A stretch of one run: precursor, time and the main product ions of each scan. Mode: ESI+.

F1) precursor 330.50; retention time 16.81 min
strong (>30%): 75.0260
medium (5-30%): 328.2630 287.2202 286.2218 117.0726 76.0263
weak (<5%): 242.2287

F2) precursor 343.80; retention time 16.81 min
strong (>30%): 338.3367 321.3132 286.2170 75.0260
medium (5-30%): 339.3415 303.3051 287.2202 135.1127 121.1007 97.1001 95.0841 83.0876 83.0825 69.0685

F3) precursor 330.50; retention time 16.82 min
strong (>30%): 75.0247
medium (5-30%): 328.2706 328.2604 287.2272 286.2169 242.2330 117.0725
weak (<5%): 76.0250

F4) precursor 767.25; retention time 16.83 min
strong (>30%): 499.0550 448.0553 446.0511 444.0515 393.0523 391.0498 342.0387 340.0433 338.0461 336.0547 285.0464
medium (5-30%): 501.0485 497.0592 442.0533

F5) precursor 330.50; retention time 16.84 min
strong (>30%): 75.0248
medium (5-30%): 286.2170 117.0726 76.0263
weak (<5%): 328.2605 287.2226

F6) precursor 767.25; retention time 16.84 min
strong (>30%): 499.0488 448.0524 446.0512 444.0545 393.0440 391.0555 340.0460 338.0487 336.0496 285.0489
medium (5-30%): 501.0548 497.0593 343.0046 342.0362

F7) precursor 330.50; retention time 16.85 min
strong (>30%): 75.0246
medium (5-30%): 328.2646 287.2169 286.2186 242.2302 117.0739 76.0249

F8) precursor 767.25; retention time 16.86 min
strong (>30%): 501.0627 499.0503 448.0480 446.0528 444.0531 393.0540 391.0515 342.0403 340.0450 338.0503 336.0486 328.2595 285.0457 184.0750

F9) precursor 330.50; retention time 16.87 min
strong (>30%): 75.0258
medium (5-30%): 328.2647 287.2194 286.2139 117.0693 76.0261

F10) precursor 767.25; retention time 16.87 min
strong (>30%): 501.0503 499.0505 497.0642 448.0451 446.0470 444.0503 393.0401 391.0461 342.9959 342.0404 340.0425 338.0478 336.0564 285.0458

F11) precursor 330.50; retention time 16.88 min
strong (>30%): 75.0247
medium (5-30%): 328.2653 328.2627 287.2223 286.2168 117.0725
weak (<5%): 76.0250

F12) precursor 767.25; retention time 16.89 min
strong (>30%): 499.0545 446.0567 444.0570 393.0492 391.0523 342.0384 340.0431 338.0484 336.0544
medium (5-30%): 501.0480 448.0489 287.0406 285.0510 285.0415

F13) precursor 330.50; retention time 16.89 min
strong (>30%): 286.2193 75.0259
medium (5-30%): 328.2680 328.2629 328.2578 287.2296 287.2225 287.2153 242.2286 242.2242 117.0710 76.0262
weak (<5%): 328.2808

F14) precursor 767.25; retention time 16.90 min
strong (>30%): 446.0481 444.0633 393.0495 391.0526 342.0413 340.0459 338.0461 336.0521 285.0441
medium (5-30%): 499.0613 448.0523 389.0497 343.0045 287.0408

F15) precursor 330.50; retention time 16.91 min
strong (>30%): 75.0258
medium (5-30%): 328.2653 287.2318 287.2199 286.2167 242.2262 117.0709 76.0261
weak (<5%): 286.2382 77.0219

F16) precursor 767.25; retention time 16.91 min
strong (>30%): 499.0579 448.0520 446.0657 446.0538 444.0512 393.0465 391.0468 342.9991 342.0385 340.0509 338.0484 336.0544 184.0714
medium (5-30%): 395.0513

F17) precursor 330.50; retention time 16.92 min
strong (>30%): 75.0247
medium (5-30%): 328.2630 286.2194 117.0710 76.0262
weak (<5%): 287.2201 242.2308

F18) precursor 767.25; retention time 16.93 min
strong (>30%): 499.0582 448.0434 446.0512 444.0575 393.0440 391.0499 342.0439 340.0460 338.0487 336.0521
medium (5-30%): 497.0530 448.0583 395.0460 285.0465

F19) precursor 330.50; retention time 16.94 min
strong (>30%): 75.0259
medium (5-30%): 328.2652 287.2246 287.2151 286.2215 242.2306 117.0709 76.0262

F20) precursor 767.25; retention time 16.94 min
strong (>30%): 499.0545 497.0555 448.0429 446.0447 444.0569 393.0547 391.0522 342.0384 340.0508 338.0483 336.0518 285.0462
medium (5-30%): 501.0385 395.0483

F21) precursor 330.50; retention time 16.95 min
strong (>30%): 75.0259
medium (5-30%): 328.2653 287.2223 286.2168 117.0710 76.0287

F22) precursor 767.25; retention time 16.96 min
strong (>30%): 446.0537 444.0481 393.0464 391.0468 340.0457 338.0510 336.0544 285.0463 184.0696
medium (5-30%): 448.0490 395.0428 343.0017 342.0463 287.0359

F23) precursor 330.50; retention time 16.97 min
strong (>30%): 75.0248
medium (5-30%): 328.2628 287.2224 287.2128 286.2144 242.2264 117.0711 76.0238

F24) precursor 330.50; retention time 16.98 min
strong (>30%): 75.0258
medium (5-30%): 328.2682 286.2195 117.0725 76.0261
weak (<5%): 242.2287

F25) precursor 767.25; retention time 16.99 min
strong (>30%): 446.0455 444.0548 393.0470 391.0501 343.0074 342.0415 340.0435 338.0437 336.0575
medium (5-30%): 448.0467 287.0410 285.0418 283.0521 184.0735

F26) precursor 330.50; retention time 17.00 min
strong (>30%): 75.0236
medium (5-30%): 328.2683 287.2251 286.2196 242.2310 117.0711 76.0251
weak (<5%): 77.0196

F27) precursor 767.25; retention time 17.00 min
strong (>30%): 499.0617 448.0497 446.0515 444.0578 393.0443 391.0502 340.0436 338.0515 336.0524 285.0443
medium (5-30%): 501.0457 497.0596 342.9996 342.0468

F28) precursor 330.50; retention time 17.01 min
strong (>30%): 75.0248
medium (5-30%): 328.2632 287.2275 286.2196 242.2310 117.0726 76.0263
weak (<5%): 287.2131

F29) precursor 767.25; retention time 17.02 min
strong (>30%): 446.0515 393.0499 391.0557 340.0436 338.0515 336.0498 285.0467
medium (5-30%): 499.0586 448.0467 444.0578 345.0010 343.0101 342.0389 283.0498

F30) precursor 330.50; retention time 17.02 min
strong (>30%): 75.0246
medium (5-30%): 328.2653 287.2247 286.2215 117.0709 76.0261
weak (<5%): 242.2262

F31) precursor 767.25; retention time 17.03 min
strong (>30%): 448.0490 446.0538 444.0541 393.0493 391.0552 340.0431 338.0484 336.0519 285.0486
medium (5-30%): 499.0515 497.0526 343.0070 342.0332 283.0517

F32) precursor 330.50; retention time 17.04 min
strong (>30%): 75.0246
medium (5-30%): 286.2165 117.0708
weak (<5%): 328.2726 328.2573 287.2220 287.2148 242.2260 76.0285

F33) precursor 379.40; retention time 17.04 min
strong (>30%): 338.3464 338.3386 267.0061 266.9992 266.9946 73.0463
medium (5-30%): 355.0782 355.0676 339.3513 339.3461 339.3409 321.3176 321.3100 97.0998

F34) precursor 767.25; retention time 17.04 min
strong (>30%): 446.0534 444.0597 444.0418 393.0517 393.0377 391.0492 343.0014 342.0486 342.0381 340.0480 338.0481 336.0490 285.0484 184.0694

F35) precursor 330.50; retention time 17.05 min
strong (>30%): 75.0258
medium (5-30%): 328.2650 287.2220 286.2189 117.0723
weak (<5%): 76.0261

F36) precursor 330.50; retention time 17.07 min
strong (>30%): 286.2165 75.0245
medium (5-30%): 328.2650 287.2220 242.2304 117.0738 76.0248

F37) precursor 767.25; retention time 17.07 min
strong (>30%): 499.0605 448.0516 446.0534 444.0567 393.0461 391.0520 343.0014 342.0459 340.0454 338.0507 336.0490
medium (5-30%): 501.0666 497.0585 395.0509

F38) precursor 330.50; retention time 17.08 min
strong (>30%): 75.0246
medium (5-30%): 328.2601 286.2191 117.0724 76.0273
weak (<5%): 287.2222 242.2262

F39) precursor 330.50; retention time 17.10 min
strong (>30%): 75.0260
medium (5-30%): 328.2628 286.2169 242.2308 117.0787 117.0710 76.0250
weak (<5%): 77.0233

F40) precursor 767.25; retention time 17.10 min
strong (>30%): 499.0515 446.0538 444.0512 393.0493 391.0524 343.0070 340.0458 338.0511 336.0519 285.0487
medium (5-30%): 501.0450 448.0490 345.0005 342.0333

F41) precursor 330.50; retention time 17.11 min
strong (>30%): 75.0260
medium (5-30%): 328.2627 286.2191 117.0726 76.0275
weak (<5%): 287.2127 242.2307

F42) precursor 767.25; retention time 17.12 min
strong (>30%): 499.0545 448.0518 446.0626 446.0507 444.0510 393.0464 391.0495 340.0509 338.0510 336.0518 285.0439
medium (5-30%): 501.0448 343.0043 342.0410

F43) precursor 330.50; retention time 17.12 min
strong (>30%): 75.0247
medium (5-30%): 328.2628 287.2223 286.2192 242.2307 117.0740 76.0262

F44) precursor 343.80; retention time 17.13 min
strong (>30%): 338.3338 287.2199 286.2335 286.2192 286.2120 75.0247
medium (5-30%): 338.3520 338.3416 287.2151 286.2383 242.2307 230.2106 117.0725 75.0210

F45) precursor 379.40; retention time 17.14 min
strong (>30%): 355.0663 338.3399 321.3137 266.9955 73.0454
medium (5-30%): 356.0637 339.3473 303.2958 268.0037 267.9968 250.9670 97.1002 83.0825 69.0685

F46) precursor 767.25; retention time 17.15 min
strong (>30%): 446.0520 444.0583 393.0475 391.0478 342.0420 340.0466 338.0468 336.0502 285.0399
medium (5-30%): 499.0560 448.0472 343.0052 285.0518 283.0525

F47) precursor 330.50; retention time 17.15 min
strong (>30%): 75.0262
medium (5-30%): 328.2634 286.2174 117.0728
weak (<5%): 287.2181 76.0277

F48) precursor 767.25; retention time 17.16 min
strong (>30%): 448.0439 446.0576 444.0460 393.0472 391.0559 343.0024 342.0391 340.0464 338.0465 336.0526 285.0445
medium (5-30%): 499.0555 497.0566 344.9985

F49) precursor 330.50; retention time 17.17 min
strong (>30%): 75.0260
medium (5-30%): 328.2686 287.2254 286.2198 242.2290 117.0742 76.0263

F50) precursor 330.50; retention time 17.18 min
strong (>30%): 75.0262
medium (5-30%): 328.2707 287.2202 286.2194 117.0728 76.0265
weak (<5%): 242.2288

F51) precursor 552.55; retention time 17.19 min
strong (>30%): 372.1056 371.0995 357.0697 356.0656 355.0629 281.0527 266.9928 223.0593 133.0859 89.0608
medium (5-30%): 373.1075 373.0939 341.0195 267.0020

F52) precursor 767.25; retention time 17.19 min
strong (>30%): 499.0579 446.0540 444.0573 393.0411 391.0526 342.0439 340.0486 338.0487 336.0573
medium (5-30%): 448.0492 395.0431 389.0580 343.0046 285.0442

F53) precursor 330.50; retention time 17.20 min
strong (>30%): 75.0247
medium (5-30%): 328.2726 328.2650 328.2573 286.2165 117.0739 117.0694 76.0262
weak (<5%): 287.2268 287.2220 287.2125 286.2022

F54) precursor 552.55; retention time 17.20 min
strong (>30%): 372.1050 371.1017 356.0730 355.0676 281.0522 266.9969 223.0630
medium (5-30%): 445.1124 373.0988 357.0665 341.0163 207.0310 133.0838 89.0605

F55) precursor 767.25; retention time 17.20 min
strong (>30%): 446.0533 444.0477 393.0489 391.0464 343.0066 342.0407 340.0428 338.0507 336.0464 285.0460
medium (5-30%): 497.0457 448.0575 345.0054 283.0444

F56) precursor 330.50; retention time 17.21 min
strong (>30%): 286.2235 75.0258
medium (5-30%): 328.2648 287.2171 287.2099 286.2188 242.2325 242.2238 117.0785 117.0724 76.0274
weak (<5%): 77.0231

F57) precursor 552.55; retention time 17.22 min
strong (>30%): 371.1015 356.0755 355.0648 281.0497 266.9968 223.0650
medium (5-30%): 445.1093 373.0850 372.0994 357.0637 341.0187 133.0854 89.0605 73.0440

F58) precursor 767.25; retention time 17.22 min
strong (>30%): 499.0539 448.0453 446.0471 444.0535 393.0515 391.0546 391.0434 342.0458 340.0452 338.0480 336.0488
medium (5-30%): 501.0600 343.0012 287.0403

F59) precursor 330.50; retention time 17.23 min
strong (>30%): 286.2193 75.0260
medium (5-30%): 328.2629 287.2248 242.2308 117.0725 76.0275

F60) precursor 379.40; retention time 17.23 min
strong (>30%): 338.3417 321.3105 267.0019 73.0465
medium (5-30%): 355.0708 355.0548 339.3387 303.3074 268.9923 267.9985 135.1143 95.0882 83.0850 69.0684

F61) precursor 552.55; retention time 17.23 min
strong (>30%): 371.1049 356.0682 355.0655 223.0654
medium (5-30%): 445.1161 373.0993 372.0974 357.0643 341.0168 281.0502 266.9996 133.0840 89.0593 73.0465

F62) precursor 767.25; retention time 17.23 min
strong (>30%): 501.0515 499.0580 448.0611 446.0510 444.0573 393.0522 391.0581 342.0464 340.0485 338.0486 336.0546 285.0417
medium (5-30%): 497.0622 343.0019

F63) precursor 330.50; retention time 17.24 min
strong (>30%): 75.0258
medium (5-30%): 328.2625 287.2245 286.2214 242.2305 117.0724 76.0273

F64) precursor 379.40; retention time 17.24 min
strong (>30%): 355.0731 338.3388 266.9970 73.0464
medium (5-30%): 356.0652 339.3592 339.3410 321.3178 321.3051 303.3046 281.0522 267.9959 250.9640 83.0849

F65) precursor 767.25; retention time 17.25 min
strong (>30%): 499.0513 497.0492 448.0547 446.0536 444.0539 393.0491 391.0522 343.0120 342.0435 340.0429 338.0483 336.0517 285.0437
medium (5-30%): 448.0428

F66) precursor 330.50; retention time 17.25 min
strong (>30%): 75.0258
medium (5-30%): 328.2624 287.2316 287.2148 286.2165 117.0724 76.0249
weak (<5%): 242.2283

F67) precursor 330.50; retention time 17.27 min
strong (>30%): 75.0258
medium (5-30%): 328.2650 287.2196 286.2188 242.2282 117.0738 76.0248
weak (<5%): 77.0218

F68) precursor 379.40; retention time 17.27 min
strong (>30%): 355.0703 338.3412 266.9992 73.0451
medium (5-30%): 356.0623 339.3434 338.3620 321.3202 303.2996 268.9943 268.0004 250.9639 97.0984 69.0706

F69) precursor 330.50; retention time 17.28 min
strong (>30%): 75.0247
medium (5-30%): 328.2627 287.2247 286.2168 117.0740 76.0274
weak (<5%): 242.2263

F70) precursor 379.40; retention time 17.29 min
strong (>30%): 355.0653 338.3442 266.9948 73.0464
medium (5-30%): 357.0749 356.0760 339.3412 321.3154 303.3073 268.9945 267.9984 250.9664 83.0824 69.0696

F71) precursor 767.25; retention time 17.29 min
strong (>30%): 499.0578 448.0490 446.0598 444.0630 444.0482 393.0493 391.0496 342.0463 340.0457 338.0485 336.0493
medium (5-30%): 497.0557 285.0463 283.0470

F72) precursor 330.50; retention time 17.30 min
strong (>30%): 75.0261
medium (5-30%): 328.2625 287.2198 286.2143 117.0711 77.0208 76.0251
weak (<5%): 242.2284

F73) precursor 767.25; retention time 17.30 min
strong (>30%): 446.0623 446.0474 444.0567 393.0518 391.0548 343.0041 342.0435 340.0481 338.0482 336.0491 285.0509
medium (5-30%): 499.0510 448.0396 311.2911

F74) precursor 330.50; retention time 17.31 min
strong (>30%): 75.0258
medium (5-30%): 328.2680 287.2152 286.2241 242.2329 117.0724 76.0236

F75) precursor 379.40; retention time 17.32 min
strong (>30%): 355.0761 338.3417 266.9973 73.0464
medium (5-30%): 357.0670 356.0735 339.3440 321.3130 303.3074 268.9946 267.9985 250.9687 83.0862 69.0683

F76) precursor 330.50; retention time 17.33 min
strong (>30%): 75.0247
medium (5-30%): 328.2604 287.2177 286.2218 117.0726 77.0208 76.0238
weak (<5%): 242.2331 117.0649

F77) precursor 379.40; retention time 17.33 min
strong (>30%): 355.0629 338.3418 267.9940 266.9974 73.0465
medium (5-30%): 357.0565 356.0683 339.3415 321.3182 321.3081 268.9924 250.9643 97.1014 69.0684

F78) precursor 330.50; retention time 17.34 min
strong (>30%): 75.0262
medium (5-30%): 328.2635 286.2199 117.0714
weak (<5%): 287.2278 76.0265

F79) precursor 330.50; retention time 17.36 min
strong (>30%): 75.0248
medium (5-30%): 328.2675 287.2220 286.2189 117.0725 76.0275
weak (<5%): 287.2316 242.2305 77.0220

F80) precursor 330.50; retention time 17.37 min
strong (>30%): 75.0257
medium (5-30%): 328.2647 287.2194 286.2187 117.0722 76.0272
weak (<5%): 242.2280

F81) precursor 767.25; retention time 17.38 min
strong (>30%): 448.0483 446.0561 444.0564 393.0486 391.0490 342.9985 340.0452 338.0479 336.0539 285.0458
medium (5-30%): 389.0488 342.0431 287.0425 285.0363

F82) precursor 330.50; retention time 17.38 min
strong (>30%): 75.0259
medium (5-30%): 286.2191 117.0724 76.0249
weak (<5%): 328.2652 287.2174

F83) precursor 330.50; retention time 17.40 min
strong (>30%): 75.0260
medium (5-30%): 328.2627 287.2127 286.2215 242.2263 117.0710 76.0263

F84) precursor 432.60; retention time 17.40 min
strong (>30%): 338.3545 338.3493 338.3363 89.0566
medium (5-30%): 339.3542 339.3438 339.3360 321.3204 321.3154 321.3078 239.1452 133.0872 133.0840 89.0606

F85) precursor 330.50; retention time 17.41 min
strong (>30%): 75.0246
medium (5-30%): 328.2628 287.2224 286.2144 242.2263 117.0724 76.0249

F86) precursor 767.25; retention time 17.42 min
strong (>30%): 446.0510 444.0572 393.0494 391.0497 340.0484 338.0485 336.0545 285.0463
medium (5-30%): 499.0517 497.0559 448.0491 343.0044 342.0464 287.0455

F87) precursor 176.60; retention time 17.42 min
strong (>30%): 82.0506
medium (5-30%): 149.0241 149.0206 124.0866 97.0415 97.0388 91.0536 83.0579 83.0553 77.0380 75.0246 67.0275 65.0400 65.0378

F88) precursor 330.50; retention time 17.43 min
strong (>30%): 75.0259
medium (5-30%): 328.2652 287.2198 286.2191 117.0709 76.0274
weak (<5%): 286.2358 242.2306

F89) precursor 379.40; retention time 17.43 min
strong (>30%): 355.0706 355.0599 338.3415 266.9994 73.0464
medium (5-30%): 357.0588 356.0706 339.3359 321.3179 268.9991 268.0006 267.9914 250.9708 83.0849

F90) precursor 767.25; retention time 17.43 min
strong (>30%): 446.0537 444.0570 393.0492 391.0439 342.0384 340.0457 338.0484 336.0518 285.0462
medium (5-30%): 501.0512 499.0546 448.0549 287.0454 283.0446

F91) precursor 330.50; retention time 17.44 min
strong (>30%): 286.2239 75.0246
medium (5-30%): 328.2653 287.2151 242.2262 117.0724 77.0206 76.0273

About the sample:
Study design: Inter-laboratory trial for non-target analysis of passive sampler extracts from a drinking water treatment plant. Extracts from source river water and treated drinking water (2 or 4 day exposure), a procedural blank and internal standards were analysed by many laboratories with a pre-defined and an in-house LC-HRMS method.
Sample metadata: method: in-house method, reversed-phase LC-HRMS; run type: blank
Tags: Network
Accession: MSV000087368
